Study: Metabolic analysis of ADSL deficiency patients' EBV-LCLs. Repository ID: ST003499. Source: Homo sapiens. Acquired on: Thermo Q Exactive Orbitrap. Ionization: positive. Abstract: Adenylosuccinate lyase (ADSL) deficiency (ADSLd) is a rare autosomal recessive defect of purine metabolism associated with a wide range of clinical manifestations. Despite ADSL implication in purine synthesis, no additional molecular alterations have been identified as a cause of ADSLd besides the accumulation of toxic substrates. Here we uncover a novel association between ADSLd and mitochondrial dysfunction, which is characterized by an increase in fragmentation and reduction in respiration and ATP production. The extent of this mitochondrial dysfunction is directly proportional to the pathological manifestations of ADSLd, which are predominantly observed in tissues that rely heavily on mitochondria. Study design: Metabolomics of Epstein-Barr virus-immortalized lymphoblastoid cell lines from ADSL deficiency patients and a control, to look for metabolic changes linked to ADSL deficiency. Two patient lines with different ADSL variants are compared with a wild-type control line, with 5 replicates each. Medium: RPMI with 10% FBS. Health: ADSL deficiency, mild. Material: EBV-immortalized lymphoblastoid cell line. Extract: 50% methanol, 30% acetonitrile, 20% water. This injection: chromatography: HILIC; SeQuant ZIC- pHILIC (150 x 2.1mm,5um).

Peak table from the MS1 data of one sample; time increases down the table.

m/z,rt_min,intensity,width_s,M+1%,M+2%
712.647,14.39,1.0e5,23,-,-
98.984,14.43,3.7e5,17,-,-
128.107,14.43,8.0e4,173,-,-
408.368,14.43,7.4e4,56,-,-
115.087,14.45,3.5e5,17,-,-
248.912,14.45,7.2e4,87,-,-
221.138,14.47,7.6e4,65,-,-
147.169,14.47,7.4e4,60,-,-
211.108,14.47,7.3e4,36,-,-
134.101,14.51,1.1e5,15,-,-
87.092,14.54,3.3e5,117,-,-
139.050,14.54,1.5e5,47,-,-
621.694,14.56,1.2e5,46,-,-
198.185,14.56,7.6e4,75,-,-
212.109,14.56,7.4e4,18,-,-
183.111,14.58,1.0e5,24,-,-
226.904,14.60,2.3e5,252,-,-
189.179,14.60,9.2e4,81,-,-
144.102,14.62,8.3e5,14,8,-
168.066,14.62,7.6e4,18,-,-
226.180,14.64,9.4e4,29,-,-
72.081,14.64,7.6e4,92,-,-
188.176,14.67,8.1e5,100,-,-
189.135,14.67,2.3e5,15,-,-
186.124,14.67,2.1e5,9,-,-
212.127,14.67,1.4e5,56,-,-
186.912,14.69,2.9e5,204,-,-
204.922,14.69,1.8e5,139,-,-
212.064,14.69,9.5e4,66,-,-
158.118,14.69,9.4e4,272,-,-
244.079,14.69,8.6e4,126,-,-
192.087,14.69,7.8e4,34,-,-
231.084,14.69,7.4e4,36,-,-
98.984,14.71,3.7e5,19,-,-
255.098,14.73,2.8e5,20,-,-
275.258,14.73,1.0e5,262,-,-
252.159,14.73,7.9e4,98,-,-
175.144,14.75,2.7e5,14,-,-
830.753,14.81,1.0e5,18,-,-
322.077,14.83,8.5e5,9,14,-
109.101,14.83,7.5e4,106,-,-
344.059,14.86,2.2e5,9,-,-
212.081,14.86,8.2e4,24,-,-
118.091,14.86,7.3e4,16,-,-
250.051,14.88,5.9e5,129,-,-
115.075,14.88,9.1e4,191,-,-
98.984,14.94,3.7e5,14,-,-
228.084,14.96,1.2e5,136,-,-
117.102,14.98,7.3e4,45,-,-
271.166,15.00,7.3e4,26,-,-
251.164,15.05,7.6e4,124,-,-
712.219,15.09,7.6e4,17,-,-
168.065,15.13,9.1e4,36,-,-
235.154,15.13,8.0e4,289,-,-
171.077,15.13,7.3e4,43,-,-
158.173,15.19,1.4e5,97,-,-
350.987,15.19,8.6e4,150,-,-
283.175,15.19,7.4e4,59,-,-
239.932,15.22,1.6e5,178,-,-
242.158,15.24,8.9e4,207,-,-
226.107,15.24,7.4e4,38,-,-
98.984,15.28,3.8e5,9,-,-
193.095,15.30,1.6e5,111,-,-
348.990,15.30,9.1e4,169,-,-
221.138,15.32,7.6e4,37,-,-
712.362,15.34,9.7e4,6,-,-
170.118,15.37,1.5e5,394,-,-
130.086,15.39,5.4e5,17,-,-
358.200,15.43,7.7e4,9,-,-
710.506,15.45,1.4e5,27,-,-
168.102,15.45,7.5e4,71,-,-
237.196,15.47,9.0e4,177,-,-
226.068,15.49,1.5e5,136,-,-
260.880,15.49,1.4e5,107,-,-
329.013,15.49,1.1e5,14,-,-
372.186,15.49,8.4e4,103,-,-
179.128,15.49,7.9e4,32,-,-
98.984,15.51,3.9e5,8,-,-
158.165,15.51,9.3e4,139,-,-
212.109,15.51,8.4e4,66,-,-
211.108,15.51,7.9e4,51,-,-
304.212,15.51,7.6e4,33,-,-
335.158,15.54,9.4e4,134,-,-
212.065,15.56,9.5e4,6,-,-
276.196,15.62,3.0e5,383,-,-
828.589,15.62,1.4e5,13,-,-
139.050,15.64,1.4e5,57,-,-
146.165,15.66,6.7e5,275,-,-
173.092,15.66,2.2e5,390,-,-
140.071,15.66,1.1e5,94,-,-
85.051,15.66,9.0e4,247,-,-
175.109,15.68,3.9e5,19,-,-
175.108,15.68,2.1e5,6,-,-
199.180,15.68,7.4e4,20,-,-
98.984,15.70,4.2e5,11,-,-
252.163,15.70,9.4e4,10,-,-
128.082,15.70,9.0e4,165,-,-
223.133,15.70,7.3e4,228,-,-
160.181,15.73,2.0e5,266,-,-
111.044,15.73,1.4e5,285,-,-
621.569,15.73,1.1e5,18,-,-
120.972,15.73,8.7e4,22,-,-
156.066,15.73,8.4e4,23,-,-
175.111,15.75,7.1e5,15,-,-
175.093,15.75,2.2e5,6,-,-
156.138,15.75,1.6e5,404,-,-
175.184,15.75,1.3e5,14,-,-
286.201,15.75,8.1e4,74,-,-
175.144,15.77,4.2e5,6,-,-
175.148,15.77,1.2e5,13,-,-
105.954,15.77,8.6e4,32,-,-
268.154,15.77,8.1e4,152,-,-
130.098,15.79,5.7e5,19,-,-
158.092,15.79,4.6e5,18,-,-
145.108,15.79,1.6e5,20,-,-
238.898,15.79,1.5e5,163,-,-
168.123,15.79,1.2e5,372,-,-
214.107,15.79,8.6e4,127,-,-
710.078,15.81,4.3e5,25,-,-
368.196,15.81,2.6e5,10,-,-
127.098,15.81,2.2e5,18,-,-
349.231,15.81,2.1e5,10,-,-
212.106,15.81,2.0e5,181,-,-
70.064,15.81,1.2e5,11,-,-
223.096,15.81,1.1e5,63,-,-
212.063,15.81,9.1e4,29,-,-
177.087,15.81,7.7e4,79,-,-
197.101,15.83,4.1e5,16,-,-
219.083,15.83,1.4e5,15,-,-
173.081,15.83,1.3e5,58,-,-
113.071,15.83,1.0e5,299,-,-
157.109,15.83,9.8e4,18,-,-
212.066,15.83,9.3e4,15,-,-
231.134,15.83,8.0e4,252,-,-
139.075,15.83,7.5e4,58,-,-
227.139,15.83,7.3e4,6,-,-
117.102,15.83,7.2e4,14,-,-
175.137,15.85,1.3e5,13,-,-
222.921,15.85,7.7e4,125,-,-
169.086,15.85,7.3e4,152,-,-
476.307,15.87,1.7e5,274,-,-
621.444,15.87,1.5e5,19,-,-
358.050,15.87,1.3e5,300,-,-
175.104,15.87,1.2e5,19,-,-
168.102,15.87,7.7e4,46,-,-
175.058,15.89,1.2e5,9,-,-
257.933,15.89,9.9e4,9,-,-
191.164,15.89,9.5e4,15,-,-
124.041,15.89,9.0e4,109,-,-
205.086,15.89,7.8e4,34,-,-
408.368,15.89,7.4e4,16,-,-
98.984,15.94,4.2e5,14,-,-
326.852,15.94,7.5e4,57,-,-
212.087,15.96,1.9e5,19,-,-
202.107,15.96,1.9e5,400,-,-
124.076,15.96,8.3e4,10,-,-
158.165,15.96,8.1e4,61,-,-
129.139,15.96,7.5e4,18,-,-
168.066,15.98,8.3e4,90,-,-
139.050,16.00,1.3e5,5,-,-
109.101,16.00,7.6e4,145,-,-
211.133,16.02,7.6e4,163,-,-
189.135,16.06,5.7e5,14,-,-
212.080,16.06,8.6e4,47,-,-
120.972,16.06,7.9e4,75,-,-
267.159,16.13,9.9e4,243,-,-
710.507,16.17,8.9e4,11,-,-
269.111,16.17,7.8e4,113,-,-
610.183,16.17,7.2e4,163,-,-
203.103,16.19,1.2e5,395,-,-
118.082,16.21,7.3e4,24,-,-
237.148,16.23,8.0e4,18,-,-
98.984,16.28,4.3e5,19,-,-
174.112,16.30,1.4e5,392,-,-
337.899,16.32,1.4e5,14,-,-
218.186,16.34,3.8e5,43,-,-
139.050,16.34,1.3e5,57,-,-
827.922,16.34,9.0e4,9,-,-
226.068,16.36,1.4e5,127,-,-
212.063,16.47,1.3e5,28,-,-
190.050,16.47,1.2e5,322,-,-
141.051,16.49,1.9e5,242,-,-
156.077,16.49,7.5e4,85,-,-
193.095,16.55,1.4e5,111,-,-
178.107,16.55,9.7e4,76,-,-
124.076,16.55,8.2e4,108,-,-
153.066,16.55,7.7e4,85,-,-
197.117,16.57,1.4e5,344,-,-
173.081,16.59,1.3e5,13,-,-
152.128,16.59,7.8e4,72,-,-
181.048,16.59,7.3e4,30,-,-
212.085,16.61,1.9e5,86,-,-
98.984,16.64,4.3e5,15,-,-
212.087,16.64,1.5e5,17,-,-
320.243,16.64,1.5e5,349,-,-
200.128,16.64,1.0e5,122,-,-
372.186,16.64,8.1e4,123,-,-
126.091,16.64,7.8e4,186,-,-
164.981,16.64,7.7e4,123,-,-
183.078,16.64,7.7e4,50,-,-
166.064,16.66,1.2e5,224,-,-
140.071,16.68,1.0e5,14,-,-
335.158,16.70,7.7e4,116,-,-
621.319,16.72,8.6e4,17,-,-
186.113,16.74,1.3e5,378,-,-
360.047,16.74,1.3e5,239,-,-
104.082,16.78,1.1e5,18,-,-
168.102,16.81,8.4e4,72,-,-
709.647,16.83,8.1e4,18,-,-
157.028,16.85,1.9e5,272,-,-
167.082,16.85,1.3e5,127,-,-
173.081,16.85,1.1e5,6,-,-
153.091,16.85,9.5e4,281,-,-
827.922,16.89,1.0e5,19,-,-
228.084,16.91,1.2e5,123,-,-
226.180,16.93,7.8e4,122,-,-
261.242,16.97,7.3e4,20,-,-
98.984,17.00,4.1e5,10,-,-
155.082,17.00,1.2e5,151,-,-
165.068,17.00,1.0e5,15,-,-
140.070,17.00,8.7e4,43,-,-
218.110,17.02,1.3e5,273,-,-
318.264,17.02,9.7e4,192,-,-
241.144,17.02,8.1e4,106,-,-
237.148,17.02,7.6e4,67,-,-
214.107,17.04,7.2e4,58,-,-
173.081,17.06,1.1e5,56,-,-
212.105,17.12,1.7e5,37,-,-
125.038,17.12,1.0e5,189,-,-
179.107,17.12,1.0e5,292,-,-
212.112,17.12,7.6e4,55,-,-
827.922,17.16,1.0e5,22,-,-
244.079,17.19,8.0e4,113,-,-
101.060,17.21,1.6e5,308,-,-
222.170,17.21,1.3e5,396,-,-
182.081,17.21,7.8e4,126,-,-
621.318,17.25,8.4e4,8,-,-
621.444,17.31,9.1e4,13,-,-
236.113,17.38,1.5e5,336,-,-
182.118,17.40,8.7e4,267,-,-
98.984,17.42,4.1e5,15,-,-
235.137,17.42,7.2e4,44,-,-
180.044,17.44,7.7e5,309,-,-
123.040,17.44,6.1e5,289,16,-
250.051,17.44,5.6e5,108,10,-
405.200,17.44,2.1e5,126,21,-
212.087,17.44,1.9e5,51,-,-
181.122,17.44,9.7e4,282,-,-
237.170,17.44,8.3e4,132,-,-
150.128,17.44,8.1e4,108,-,-
179.128,17.44,7.7e4,86,-,-
209.154,17.44,7.6e4,95,-,-
210.113,17.44,7.2e4,84,-,-
164.067,17.46,7.5e5,291,-,-
97.991,17.46,6.7e5,267,-,-
143.040,17.46,2.1e5,98,-,-
212.063,17.48,8.1e4,28,-,-
284.186,17.50,7.9e4,70,-,-
212.105,17.53,1.4e5,15,-,-
710.362,17.53,7.9e4,20,-,-
162.984,17.59,1.2e5,300,-,-
98.984,17.61,3.9e5,9,-,-
188.128,17.61,9.7e4,156,-,-
235.169,17.61,7.2e4,128,-,-
621.318,17.67,1.3e5,18,-,-
374.857,17.69,1.3e5,67,-,-
139.050,17.69,1.3e5,60,-,-
266.897,17.69,1.0e5,84,-,-
414.850,17.72,7.9e4,77,-,-
98.984,17.74,3.9e5,9,-,-
142.123,17.74,1.1e5,19,-,-
167.082,17.76,1.0e5,11,-,-
140.071,17.80,8.9e4,19,-,-
96.957,17.91,1.5e5,48,-,-
183.975,17.91,7.7e4,28,-,-
179.010,17.93,1.0e5,46,-,-
128.935,17.95,1.2e5,23,-,-
350.230,17.95,9.2e4,32,-,-
137.984,17.99,3.9e5,67,-,-
215.125,18.01,5.1e5,30,-,-
128.912,18.01,2.5e5,9,-,-
348.990,18.01,2.3e5,33,-,-
152.948,18.01,1.6e5,21,-,-
296.051,18.01,1.1e5,14,-,-
253.059,18.01,1.0e5,16,-,-
177.976,18.01,7.5e4,18,-,-
268.893,18.03,4.3e5,20,-,-
350.987,18.03,2.3e5,29,-,-
256.059,18.03,2.0e5,19,-,-
186.944,18.03,1.9e5,25,-,-
140.068,18.03,1.8e5,23,-,-
226.936,18.03,1.6e5,20,-,-
128.942,18.03,1.2e5,11,-,-
252.025,18.03,9.6e4,14,-,-
128.932,18.03,7.6e4,13,-,-
212.033,18.05,6.5e5,15,-,-
128.938,18.05,5.3e5,10,-,-
209.973,18.05,4.9e5,15,-,-
147.998,18.05,4.4e5,19,-,-
128.993,18.05,3.5e5,15,-,-
203.956,18.05,3.2e5,29,-,-
128.970,18.05,3.1e5,9,-,-
136.950,18.05,2.8e5,25,-,-
157.083,18.05,2.6e5,21,-,-
168.939,18.05,1.6e5,8,-,-
120.972,18.05,1.3e5,25,-,-
349.183,18.05,1.2e5,21,-,-
253.962,18.05,1.2e5,13,-,-
102.974,18.05,1.2e5,14,-,-
242.914,18.05,1.1e5,19,-,-
393.209,18.05,1.1e5,13,-,-
758.819,18.05,1.0e5,8,-,-
168.923,18.05,9.1e4,13,-,-
359.922,18.05,8.9e4,11,-,-
484.895,18.05,8.3e4,15,-,-
271.152,18.05,8.1e4,18,-,-
610.865,18.07,8.7e5,13,9,-
442.901,18.07,7.9e5,13,-,-
169.980,18.07,6.9e5,15,-,-
358.892,18.07,6.1e5,13,-,-
508.847,18.07,4.4e5,13,-,-
128.947,18.07,3.8e5,9,-,-
104.008,18.07,3.1e5,18,-,-
530.829,18.07,2.5e5,13,-,-
884.794,18.07,2.5e5,10,-,-
862.811,18.07,1.7e5,9,-,-
168.953,18.07,1.6e5,13,-,-
128.972,18.07,1.5e5,18,-,-
234.930,18.07,1.3e5,13,-,-
305.157,18.07,1.3e5,25,-,-
171.099,18.07,1.3e5,15,-,-
398.885,18.07,1.0e5,13,-,-
782.774,18.07,7.5e4,8,-,-
570.847,18.09,7.0e5,13,-,-
716.829,18.09,6.5e5,11,-,-
694.847,18.09,6.3e5,13,13,-
654.829,18.09,4.9e5,13,-,-
800.812,18.09,4.6e5,10,-,-
778.830,18.09,4.3e5,10,-,-
592.828,18.09,3.2e5,13,-,-
676.811,18.09,2.6e5,11,-,-
822.793,18.09,2.5e5,9,-,-
738.811,18.09,2.2e5,13,-,-
420.867,18.09,1.9e5,11,-,-
614.811,18.09,1.9e5,13,-,-
166.975,18.09,1.5e5,19,-,-
636.793,18.09,1.3e5,11,-,-
842.802,18.09,1.2e5,9,-,-
760.791,18.09,1.2e5,5,-,-
243.120,18.09,1.1e5,35,-,-
190.954,18.09,9.9e4,9,-,-
206.943,18.09,9.1e4,16,-,-
358.880,18.09,7.7e4,18,-,-
811.800,18.09,7.6e4,9,-,-
239.089,18.12,4.0e5,28,-,-
486.838,18.12,4.0e5,13,-,-
185.115,18.12,3.4e5,16,-,-
552.810,18.12,3.0e5,14,-,-
78.956,18.12,3.0e5,6,-,-
186.957,18.12,1.8e5,18,-,-
354.895,18.12,1.7e5,13,-,-
180.964,18.12,1.5e5,21,-,-
142.967,18.12,8.4e4,13,-,-
720.774,18.12,8.3e4,14,-,-
202.922,18.14,8.0e5,24,-,-
314.903,18.14,4.8e5,13,-,-
162.929,18.14,3.3e5,25,-,-
273.167,18.14,2.7e5,30,-,-
173.078,18.14,2.6e5,29,-,-
698.792,18.14,1.5e5,13,-,-
229.141,18.14,1.4e5,24,-,-
658.774,18.14,1.2e5,13,-,-
227.125,18.14,1.2e5,18,-,-
253.932,18.14,1.1e5,14,-,-
199.094,18.14,8.1e4,9,-,-
592.803,18.14,8.0e4,16,-,-
128.960,18.16,3.5e5,15,-,-
128.914,18.16,2.6e5,14,-,-
308.886,18.16,2.6e5,20,-,-
228.007,18.16,1.5e5,17,-,-
418.857,18.18,3.3e5,9,-,-
128.945,18.18,3.0e5,9,-,-
128.995,18.18,2.5e5,13,-,-
128.966,18.18,1.4e5,24,-,-
732.803,18.18,1.3e5,9,-,-
292.908,18.18,1.2e5,18,-,-
261.131,18.18,1.2e5,30,-,-
257.136,18.18,9.8e4,43,-,-
710.820,18.18,9.8e4,11,-,-
117.139,18.18,7.3e4,86,-,-
396.874,18.20,4.3e5,10,-,-
98.984,18.20,2.8e5,14,-,-
140.971,18.20,2.4e5,25,-,-
564.839,18.20,2.0e5,10,-,-
440.839,18.20,1.7e5,9,-,-
648.821,18.20,1.6e5,9,-,-
84.911,18.20,1.3e5,11,-,-
626.839,18.20,1.3e5,10,-,-
201.110,18.20,1.2e5,23,-,-
586.820,18.20,1.0e5,9,-,-
